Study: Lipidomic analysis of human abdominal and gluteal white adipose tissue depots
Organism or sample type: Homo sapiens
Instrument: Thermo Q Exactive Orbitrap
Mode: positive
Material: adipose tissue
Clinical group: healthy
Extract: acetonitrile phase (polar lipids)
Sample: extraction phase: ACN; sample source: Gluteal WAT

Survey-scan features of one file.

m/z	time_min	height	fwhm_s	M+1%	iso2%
838.6329	14.35	6.9e4	27	-	-
261.0930	14.35	6.8e4	258	-	-
945.6270	14.39	3.1e5	21	56	-
903.6563	14.39	2.6e5	19	53	-
894.6307	14.39	2.3e5	19	52	-
740.6414	14.39	2.1e5	22	-	-
867.6099	14.39	2.0e5	21	51	-
680.5831	14.39	1.7e5	19	-	-
810.1536	14.39	1.7e5	11	-	-
1013.6144	14.39	1.5e5	22	-	-
825.6250	14.39	1.5e5	14	-	-
839.6784	14.39	1.3e5	22	-	-
681.4210	14.39	1.0e5	16	-	-
935.6000	14.39	1.0e5	11	-	-
813.7652	14.39	9.6e4	16	-	-
860.7355	14.39	8.5e4	32	-	-
326.2332	14.39	8.0e4	124	-	-
962.6143	14.39	7.6e4	14	-	-
593.9451	14.39	6.2e4	41	-	-
283.2271	14.39	6.2e4	165	-	-
620.5995	14.44	3.7e5	13	-	-
642.5826	14.44	3.6e5	11	-	-
365.1062	14.44	3.0e5	915	-	-
787.7308	14.44	1.9e5	13	58	-
865.6905	14.44	1.1e5	16	-	-
550.4180	14.44	7.7e4	19	-	-
371.3277	14.44	7.3e4	181	-	-
257.1000	14.44	6.8e4	46	-	-
891.7061	14.48	1.2e5	35	-	-
317.1156	14.48	9.2e4	845	-	-
483.9826	14.48	7.6e4	185	-	-
372.0668	14.48	6.7e4	70	-	-
483.3427	14.57	8.6e4	62	-	-
269.1754	14.57	6.3e4	21	-	-
784.6682	14.62	4.8e5	13	-	-
806.6498	14.62	3.6e5	13	-	-
782.5846	14.62	2.9e5	11	-	-
787.5420	14.62	2.5e5	11	-	-
765.5581	14.62	2.0e5	11	-	-
255.1960	14.62	6.4e4	51	-	-
372.1367	14.66	9.4e4	574	-	-
964.7401	14.70	1.8e5	11	-	-
280.2358	14.70	5.8e4	16	-	-
504.3915	14.75	5.1e4	21	-	-
306.2433	14.84	6.6e4	16	-	-
1136.8063	14.88	4.0e5	11	63	-
1158.7875	14.88	1.7e5	11	-	-
886.7499	14.88	7.9e4	38	-	-
408.9200	14.88	6.5e4	238	-	-
494.8313	14.88	6.4e4	129	-	-
712.6104	14.88	6.1e4	32	-	-
272.9451	14.93	1.1e5	635	-	-
527.4052	14.93	6.8e4	22	-	-
475.3111	14.93	5.8e4	24	-	-
363.3113	14.93	5.6e4	32	-	-
505.3917	14.97	6.9e4	56	-	-
616.8183	14.97	5.7e4	19	-	-
623.3057	14.97	5.5e4	30	-	-
758.6077	15.02	1.6e5	24	51	-
912.7689	15.02	7.2e4	30	-	-
593.9452	15.02	6.0e4	24	-	-
561.1109	15.02	5.7e4	30	-	-
563.8229	15.02	5.5e4	35	-	-
638.6575	15.06	5.1e5	13	40	-
833.7127	15.06	1.1e5	16	78	-
791.6916	15.06	9.3e4	19	-	-
812.6719	15.06	8.4e4	24	-	-
341.2693	15.06	5.6e4	38	-	-
891.6562	15.11	1.7e5	24	58	-
917.7221	15.11	8.3e4	38	-	-
640.5891	15.11	7.0e4	16	-	-
572.8492	15.11	6.6e4	65	-	-
659.4837	15.15	7.4e4	137	-	-
959.6434	15.15	7.3e4	13	-	-
274.2747	15.15	6.2e4	35	-	-
457.2747	15.15	5.8e4	38	-	-
495.8352	15.15	5.6e4	38	-	-
446.3486	15.20	7.6e4	1079	-	-
317.8863	15.20	5.8e4	32	-	-
544.4251	15.20	5.6e4	24	-	-
619.5291	15.24	2.2e5	13	-	-
614.5738	15.24	1.2e5	21	-	-
267.2326	15.24	5.5e4	21	-	-
293.1739	15.24	5.3e4	16	-	-
974.7531	15.29	2.2e5	13	-	-
385.8739	15.29	6.0e4	59	-	-
648.6308	15.33	1.4e5	22	-	-
497.4257	15.33	6.0e4	64	-	-
557.4462	15.33	5.7e4	56	-	-
360.1512	15.38	6.0e4	51	-	-
708.6151	15.42	1.3e5	24	-	-
713.5714	15.42	1.2e5	22	-	-
665.4623	15.42	6.9e4	163	-	-
328.2573	15.42	6.8e4	49	-	-
359.2057	15.42	6.1e4	65	-	-
504.8612	15.47	1.0e5	371	-	-
687.5553	15.51	1.3e5	27	-	-
839.7524	15.51	6.3e4	19	-	-
796.7400	15.51	6.2e4	57	-	-
682.6000	15.56	2.7e5	62	52	-
537.5731	15.56	1.7e5	14	-	-
863.7546	15.56	1.1e5	46	-	-
642.5332	15.56	6.1e4	24	-	-
325.2380	15.56	5.9e4	46	-	-
879.7471	15.60	9.3e4	64	-	-
787.8427	15.60	6.3e4	27	-	-
330.0092	15.60	5.5e4	24	-	-
504.3916	15.60	5.2e4	22	-	-
914.7837	15.65	2.3e5	40	71	-
867.7075	15.65	1.4e5	40	51	-
836.7347	15.65	1.3e5	1106	43	-
426.8429	15.65	8.4e4	252	-	-
768.6724	15.65	6.3e4	11	-	-
255.1961	15.65	5.8e4	24	-	-
656.5838	15.69	3.7e5	73	38	-
919.7384	15.69	2.4e5	35	60	-
862.7517	15.69	1.8e5	51	-	-
661.5395	15.69	1.5e5	16	-	-
904.7620	15.69	6.9e4	57	-	-
285.2988	15.69	5.5e4	56	-	-
787.5401	15.74	3.4e5	11	48	-
782.5854	15.74	3.3e5	11	49	-
888.7674	15.74	3.0e5	46	56	-
893.7231	15.74	2.6e5	43	60	-
841.6939	15.74	7.9e4	21	-	-
773.5490	15.74	5.8e4	16	-	-
475.3109	15.74	5.6e4	30	-	-
365.2784	15.74	5.5e4	24	-	-
623.3054	15.74	5.5e4	16	-	-
648.6309	15.78	2.7e5	13	-	-
905.6709	15.78	2.6e5	24	55	-
670.6138	15.78	2.3e5	13	-	-
622.6148	15.78	2.1e5	13	-	-
644.5970	15.78	1.8e5	11	-	-
973.6590	15.78	1.0e5	21	-	-
293.1741	15.78	6.2e4	165	-	-
325.2013	15.78	5.8e4	29	-	-
812.7009	15.87	2.1e5	11	-	-
834.6813	15.87	1.4e5	11	-	-
483.6480	15.87	8.4e4	263	-	-
853.7296	15.87	7.2e4	32	-	-
714.4710	15.87	7.1e4	115	-	-
908.7928	15.87	6.1e4	13	-	-
522.3861	15.92	6.7e4	96	-	-
363.3112	15.92	6.2e4	24	-	-
916.7942	15.96	7.5e4	38	-	-
572.8493	15.96	6.6e4	24	-	-
558.4376	15.96	6.0e4	49	-	-
787.8436	15.96	6.0e4	43	-	-
696.5794	16.01	6.5e4	67	-	-
592.5426	16.01	6.1e4	35	-	-
505.3917	16.01	5.9e4	32	-	-
497.4256	16.01	5.4e4	11	-	-
372.0669	16.05	6.7e4	105	-	-
359.2057	16.05	6.3e4	101	-	-
851.6996	16.09	6.4e4	29	-	-
284.9621	16.09	6.2e4	38	-	-
267.2325	16.09	5.1e4	27	-	-
280.2358	16.14	6.1e4	89	-	-
306.2433	16.14	5.7e4	62	-	-
839.7527	16.18	5.7e4	16	-	-
980.2809	16.23	4.9e5	11	84	89
363.2942	16.23	5.5e4	64	-	-
251.1644	16.23	5.0e4	19	-	-
906.7766	16.32	8.1e4	301	-	-
773.5478	16.32	7.0e4	40	-	-
563.8231	16.32	6.5e4	51	-	-
374.0639	16.32	6.3e4	100	-	-
544.4251	16.32	6.2e4	75	-	-
341.2693	16.32	6.2e4	30	-	-
750.7956	16.32	5.0e4	16	-	-
281.2119	16.36	5.0e4	40	-	-
439.3161	16.41	7.7e4	241	-	-
372.1671	16.41	6.4e4	139	-	-
593.9457	16.41	5.9e4	13	-	-
252.0508	16.41	5.3e4	16	-	-
411.1199	16.45	7.5e4	609	-	-
474.9418	16.45	5.7e4	35	-	-
302.2334	16.45	5.2e4	35	-	-
684.6150	16.50	1.7e5	59	46	-
689.5709	16.50	1.1e5	32	-	-
325.2012	16.50	5.1e4	19	-	-
916.7990	16.54	3.8e5	37	65	-
736.6467	16.54	1.3e5	27	57	-
558.4379	16.54	5.4e4	21	-	-
921.7543	16.59	3.9e5	35	59	20
710.6310	16.59	1.9e5	38	43	-
715.5870	16.59	1.3e5	24	-	-
881.7615	16.59	1.2e5	40	60	-
741.6033	16.59	1.1e5	27	-	-
371.1021	16.59	7.8e4	46	-	-
687.2034	16.59	6.2e4	93	-	-
295.2129	16.59	6.2e4	35	-	-
890.7831	16.63	5.5e5	37	67	-
895.7385	16.63	5.2e5	32	59	24
647.5602	16.63	1.5e5	13	-	-
855.7445	16.63	1.4e5	29	67	-
879.7067	16.63	8.0e4	37	-	-
414.1840	16.63	7.1e4	195	-	-
365.2785	16.68	6.0e4	29	-	-
874.7514	16.72	7.7e4	24	-	-
940.7987	16.72	7.6e4	27	-	-
659.4840	16.72	6.3e4	24	-	-
572.8495	16.72	5.3e4	27	-	-
864.7662	16.76	2.8e5	1071	65	-
869.7227	16.76	1.3e5	48	55	-
642.5335	16.76	6.5e4	51	-	-
296.2309	16.81	6.9e4	361	-	-
267.1589	16.81	5.6e4	67	-	-
557.4463	16.85	6.3e4	147	-	-
269.1755	16.85	6.2e4	64	-	-
369.2645	16.85	5.9e4	29	-	-
614.5741	16.85	5.5e4	11	-	-
453.1672	16.85	5.3e4	37	-	-
905.7222	16.90	8.9e4	37	-	-
945.7538	16.90	6.9e4	29	-	-
427.2465	16.90	5.0e4	43	-	-
565.6044	16.94	2.4e5	13	-	-
587.5858	16.94	9.9e4	11	-	-
931.7378	16.99	1.1e5	72	65	-
650.6466	17.03	1.6e5	13	-	-
343.1321	17.03	1.5e5	1002	-	-
672.6284	17.03	1.4e5	13	-	-
926.7825	17.03	1.2e5	69	70	-
900.7676	17.03	1.0e5	51	70	-
888.7671	17.03	9.7e4	48	-	-
906.7269	17.03	7.8e4	29	-	-
255.1961	17.03	6.4e4	152	-	-
538.3992	17.03	6.2e4	37	-	-
374.0640	17.03	6.0e4	93	-	-
285.2988	17.03	5.8e4	69	-	-
593.9458	17.03	5.6e4	21	-	-
1054.2998	17.08	4.5e5	13	98	99
737.5755	17.08	2.0e5	13	-	-
732.6187	17.08	1.7e5	13	-	-
724.6470	17.08	6.5e4	32	-	-
328.2574	17.08	5.5e4	21	-	-
267.2326	17.08	5.5e4	19	-	-
270.3163	17.08	4.9e4	27	-	-
357.1477	17.12	3.4e5	997	22	-
360.1514	17.12	6.0e4	24	-	-
319.2255	17.12	5.4e4	32	-	-
698.6299	17.16	6.5e4	27	-	-
326.2333	17.16	6.4e4	107	-	-
750.6624	17.16	6.4e4	19	-	-
396.9078	17.16	5.5e4	29	-	-
363.2942	17.16	5.0e4	21	-	-
627.5408	17.21	5.5e4	40	-	-
365.2785	17.21	5.3e4	24	-	-
908.7915	17.25	6.6e4	61	-	-
497.4256	17.25	6.0e4	85	-	-
585.5300	17.25	5.5e4	37	-	-
356.9106	17.30	5.4e4	19	-	-
372.0670	17.39	5.9e4	21	-	-
712.6102	17.39	5.4e4	59	-	-
251.1645	17.39	5.3e4	24	-	-
642.5329	17.39	5.3e4	27	-	-
623.3057	17.43	6.3e4	107	-	-
494.8315	17.47	6.4e4	24	-	-
558.5109	17.47	6.0e4	69	-	-
790.6938	17.52	2.2e5	37	59	-
795.6494	17.52	1.9e5	37	53	-
518.4071	17.52	6.3e4	64	-	-
714.4708	17.52	5.9e4	37	-	-
424.8983	17.52	5.8e4	43	-	-
738.6623	17.56	1.9e5	32	55	-
743.6179	17.56	1.5e5	29	-	-
717.6019	17.56	1.4e5	29	-	-
880.7599	17.56	8.9e4	327	-	-
958.7579	17.56	6.9e4	40	-	-
769.6335	17.61	1.9e5	35	54	-
712.6465	17.61	1.6e5	32	50	-
821.6651	17.61	1.3e5	29	56	-
415.1067	17.61	5.6e4	80	-	-
429.8445	17.61	5.4e4	27	-	-
592.5428	17.61	5.3e4	40	-	-
902.7831	17.65	3.6e5	40	59	19
907.7382	17.65	3.5e5	37	65	20
853.7301	17.65	1.0e5	48	-	-
281.2118	17.65	5.3e4	21	-	-
764.6779	17.70	2.2e5	35	58	-
876.7664	17.70	1.6e5	29	62	-
325.2380	17.70	7.8e4	147	-	-
371.1021	17.70	5.7e4	29	-	-
684.8050	17.70	5.1e4	59	-	-
928.7983	17.74	3.8e5	35	62	-
933.7535	17.74	3.7e5	35	62	20
881.7223	17.74	2.3e5	24	51	-
842.7265	17.74	1.2e5	27	75	-
879.7465	17.74	1.1e5	72	-	-
847.6804	17.74	1.0e5	27	-	-
263.1647	17.74	6.0e4	27	-	-
319.2253	17.74	5.8e4	51	-	-
957.7536	17.78	9.0e4	53	-	-
923.7705	17.78	8.9e4	35	-	-
952.7977	17.78	8.9e4	56	58	-
919.8167	17.78	7.5e4	37	-	-
363.2533	17.78	6.8e4	174	-	-
709.5171	17.83	6.4e4	32	-	-
1128.3184	17.87	5.1e5	11	95	96
868.7418	17.87	1.4e5	16	-	-
923.7141	17.87	6.1e4	21	-	-
507.8607	17.87	6.1e4	144	-	-
328.2573	17.87	5.2e4	32	-	-
873.6962	17.92	9.0e4	35	-	-
461.3283	17.92	8.0e4	163	-	-
356.9102	17.92	5.3e4	24	-	-
553.4611	17.96	7.0e4	29	-	-
724.6107	17.96	5.1e4	24	-	-
659.4838	18.01	7.2e4	40	-	-
665.4621	18.01	6.2e4	43	-	-
753.6805	18.05	5.8e4	19	-	-
837.7379	18.05	4.9e4	11	-	-
894.7550	18.09	1.1e5	35	-	-
899.7119	18.09	9.6e4	24	-	-
522.3860	18.09	6.5e4	29	-	-
284.9940	18.09	4.7e4	21	-	-
726.6622	18.14	8.3e4	40	-	-
696.5792	18.14	6.3e4	61	-	-
532.4405	18.14	5.5e4	35	-	-
479.1077	18.14	5.4e4	24	-	-
427.2465	18.14	5.3e4	35	-	-
365.2784	18.18	5.9e4	21	-	-
372.1671	18.18	5.2e4	38	-	-
752.6779	18.23	1.3e5	37	-	-
757.6335	18.23	1.1e5	32	-	-
402.8253	18.23	5.1e4	24	-	-
778.6933	18.27	1.2e5	38	68	-
842.7270	18.27	8.1e4	11	-	-
567.8938	18.27	6.0e4	43	-	-
623.3051	18.27	5.8e4	94	-	-
285.2987	18.27	5.3e4	19	-	-
326.2333	18.32	5.3e4	27	-	-
504.3914	18.32	5.0e4	32	-	-
342.2643	18.32	5.0e4	35	-	-
783.6501	18.36	9.8e4	40	-	-
809.6648	18.36	7.2e4	24	-	-
804.7099	18.36	7.2e4	22	-	-
267.1589	18.36	6.3e4	40	-	-
459.3032	18.41	5.8e4	93	-	-
631.8105	18.45	6.4e4	99	-	-
518.4070	18.50	6.3e4	27	-	-
356.2894	18.50	6.1e4	147	-	-
797.6647	18.54	5.7e5	32	54	-
855.7442	18.54	1.5e5	29	-	-
878.7446	18.54	1.3e5	300	-	-
813.6406	18.54	9.6e4	29	-	-
696.5791	18.54	6.7e4	35	-	-
920.7687	18.54	6.6e4	13	-	-
544.4244	18.54	5.9e4	40	-	-
771.6487	18.59	4.1e5	27	51	21
865.6693	18.59	1.4e5	29	53	-
954.8134	18.59	1.3e5	46	74	-
306.2433	18.59	6.2e4	131	-	-
453.3991	18.59	6.0e4	61	-	-
614.5735	18.59	5.6e4	109	-	-
766.6931	18.63	5.5e5	27	47	-
839.6538	18.63	1.7e5	24	54	-
881.7612	18.63	1.5e5	32	54	-
951.7424	18.63	8.2e4	32	-	-
464.8955	18.63	7.5e4	737	-	-
413.2562	18.63	6.7e4	21	-	-
371.1019	18.63	5.7e4	46	-	-
493.1233	18.68	1.1e5	821	-	-
922.7724	18.68	7.6e4	27	87	-
476.3304	18.68	6.5e4	29	-	-
709.5172	18.68	5.9e4	37	-	-
328.2572	18.68	5.7e4	46	-	-
263.1648	18.68	5.7e4	13	-	-
959.7693	18.72	1.5e5	37	62	-
925.7275	18.72	1.3e5	45	54	66
891.6854	18.72	1.1e5	32	65	-
799.6717	18.72	1.1e5	32	-	-
961.7832	18.72	9.9e4	35	-	-
408.2311	18.72	6.0e4	37	-	-
281.2117	18.72	5.9e4	102	-	-
710.6301	18.72	5.6e4	19	-	-
875.7118	18.76	5.3e5	35	59	20
740.6775	18.76	2.9e5	16	42	-
745.6327	18.76	2.3e5	16	48	-
956.8282	18.76	1.0e5	51	61	-
642.5331	18.76	5.8e4	32	-	-
325.2011	18.76	5.8e4	61	-	-
627.5406	18.76	5.1e4	19	-	-
896.7706	18.90	5.8e5	19	65	-
917.7013	18.90	1.2e5	19	-	-
878.7821	18.90	9.4e4	24	-	-
901.7274	18.94	4.6e5	21	57	18
883.7369	18.94	1.1e5	24	-	-
326.2330	18.94	6.4e4	37	-	-
359.2055	18.94	6.0e4	75	-	-
754.6927	18.99	1.6e5	40	57	-
899.7122	18.99	6.7e4	11	-	-
319.2253	18.99	5.7e4	19	-	-
553.4608	18.99	5.6e4	40	-	-
665.4618	18.99	5.6e4	40	-	-
759.6487	19.03	1.4e5	19	-	-
522.3857	19.07	5.9e4	51	-	-
863.7114	19.07	5.6e4	27	-	-
267.1586	19.07	5.3e4	21	-	-
